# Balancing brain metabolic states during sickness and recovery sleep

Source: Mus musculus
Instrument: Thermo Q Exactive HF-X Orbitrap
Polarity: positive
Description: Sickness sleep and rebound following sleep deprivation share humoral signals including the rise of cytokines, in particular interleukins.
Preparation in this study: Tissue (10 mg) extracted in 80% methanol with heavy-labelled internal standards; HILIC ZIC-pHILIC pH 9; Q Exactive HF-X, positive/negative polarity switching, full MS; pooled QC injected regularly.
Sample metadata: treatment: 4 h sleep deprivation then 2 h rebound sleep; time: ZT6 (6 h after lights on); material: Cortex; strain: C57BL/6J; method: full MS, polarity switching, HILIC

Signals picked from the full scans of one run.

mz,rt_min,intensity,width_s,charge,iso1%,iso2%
127.075,1.78,4.9e5,19,-,-,-
195.101,1.78,3.8e5,11,-,-,-
370.295,1.80,5.0e6,4,-,-,-
156.138,1.80,5.0e6,15,-,-,-
239.149,1.80,3.5e6,4,-,-,-
166.097,1.80,2.0e6,7,-,-,-
116.107,1.80,1.7e6,7,-,-,-
238.120,1.80,1.7e6,7,-,-,-
240.232,1.80,1.1e6,6,-,-,-
385.341,1.80,1.0e6,3,-,-,-
143.107,1.80,7.6e5,74,-,-,-
313.175,1.80,7.4e5,3,-,-,-
144.081,1.80,5.6e5,8,-,-,-
167.107,1.80,5.5e5,10,-,-,-
113.060,1.80,4.5e5,7,-,-,-
151.075,1.80,4.4e5,10,-,-,-
200.145,1.82,3.7e6,3,-,-,-
361.044,1.82,2.9e6,3,-,-,-
202.107,1.82,2.4e6,6,-,-,-
210.079,1.82,2.3e6,3,-,-,-
343.295,1.82,2.1e6,4,-,-,-
158.081,1.82,1.9e6,3,-,-,-
98.096,1.82,1.8e6,4,-,-,-
176.128,1.82,1.8e6,4,-,-,-
290.232,1.82,1.8e6,6,-,-,-
170.117,1.82,1.7e6,4,-,-,-
172.097,1.82,1.7e6,3,-,-,-
356.183,1.82,1.5e6,3,-,-,-
151.097,1.82,1.5e6,4,-,-,-
100.076,1.82,1.2e6,25,-,-,-
144.102,1.82,1.1e6,3,-,-,-
228.123,1.82,1.1e6,4,-,-,-
147.065,1.82,1.0e6,25,-,-,-
188.092,1.82,8.8e5,6,-,-,-
95.060,1.82,6.9e5,12,-,-,-
126.055,1.82,6.2e5,3,-,-,-
134.117,1.82,5.9e5,6,-,-,-
155.070,1.82,5.0e5,11,-,-,-
246.133,1.82,4.4e5,6,-,-,-
204.123,1.82,4.1e5,10,-,-,-
211.096,1.82,3.2e5,17,-,-,-
248.222,1.84,3.0e6,7,-,-,-
204.053,1.84,2.6e6,3,-,-,-
232.154,1.84,8.7e5,5,-,-,-
106.086,1.84,7.8e5,9,-,-,-
199.056,1.84,7.8e5,44,-,-,-
127.112,1.84,5.6e5,13,-,-,-
112.076,1.84,3.6e5,8,-,-,-
166.086,1.84,3.4e5,8,-,-,-
239.106,1.86,1.6e6,5,-,-,-
212.071,1.86,1.2e6,11,-,-,-
212.089,1.86,1.1e6,6,-,-,-
212.100,1.86,1.1e6,10,-,-,-
212.085,1.86,5.4e5,8,-,-,-
554.381,1.86,4.4e5,21,-,-,-
129.091,1.86,4.3e5,61,-,-,-
139.075,1.86,2.7e5,8,-,-,-
224.128,1.87,3.5e6,17,-,-,-
369.351,1.87,1.4e6,9,1,30,-
116.070,1.87,7.6e5,9,-,-,-
148.097,1.87,6.5e5,12,-,-,-
168.069,1.87,5.7e5,12,-,-,-
147.080,1.87,5.7e5,16,-,-,-
222.112,1.87,3.3e5,12,-,-,-
210.133,1.89,5.0e6,16,1,8,-
130.086,1.89,2.8e6,9,-,-,-
244.118,1.89,4.3e5,12,-,-,-
90.091,1.89,4.0e5,16,-,-,-
445.164,1.89,2.8e5,16,-,-,-
176.971,1.91,2.7e6,9,-,-,-
193.998,1.91,1.3e6,9,-,-,-
125.036,1.91,1.3e6,8,-,-,-
130.050,1.91,1.1e6,30,-,-,-
213.095,1.91,1.0e6,12,-,-,-
387.357,1.91,4.6e5,11,-,-,-
462.378,1.91,3.3e5,12,-,-,-
429.088,1.91,3.2e5,40,-,-,-
120.065,1.91,3.0e5,16,-,-,-
410.041,1.91,2.8e5,5,-,-,-
122.081,1.93,1.9e6,19,-,-,-
124.097,1.93,1.6e6,68,-,-,-
315.158,1.93,1.3e6,11,-,-,-
423.182,1.93,1.1e6,13,-,-,-
215.094,1.93,5.3e5,13,-,-,-
215.164,1.93,4.5e5,59,-,-,-
136.062,1.93,4.4e5,35,-,-,-
159.065,1.93,3.9e5,13,-,-,-
169.122,1.93,2.9e5,62,-,-,-
86.060,1.95,1.6e6,71,-,-,-
212.119,1.95,1.3e6,15,-,-,-
212.068,1.95,8.0e5,10,-,-,-
836.542,1.95,4.1e5,13,1,62,-
198.953,1.95,3.6e5,10,-,-,-
234.077,1.97,3.3e6,17,1,7,-
102.091,1.97,2.1e6,7,-,-,-
251.046,1.97,2.8e5,50,-,-,-
184.169,1.99,4.2e6,24,1,15,-
250.051,1.99,7.7e5,20,-,-,-
157.122,1.99,3.2e5,62,-,-,-
656.337,1.99,3.0e5,21,-,-,-
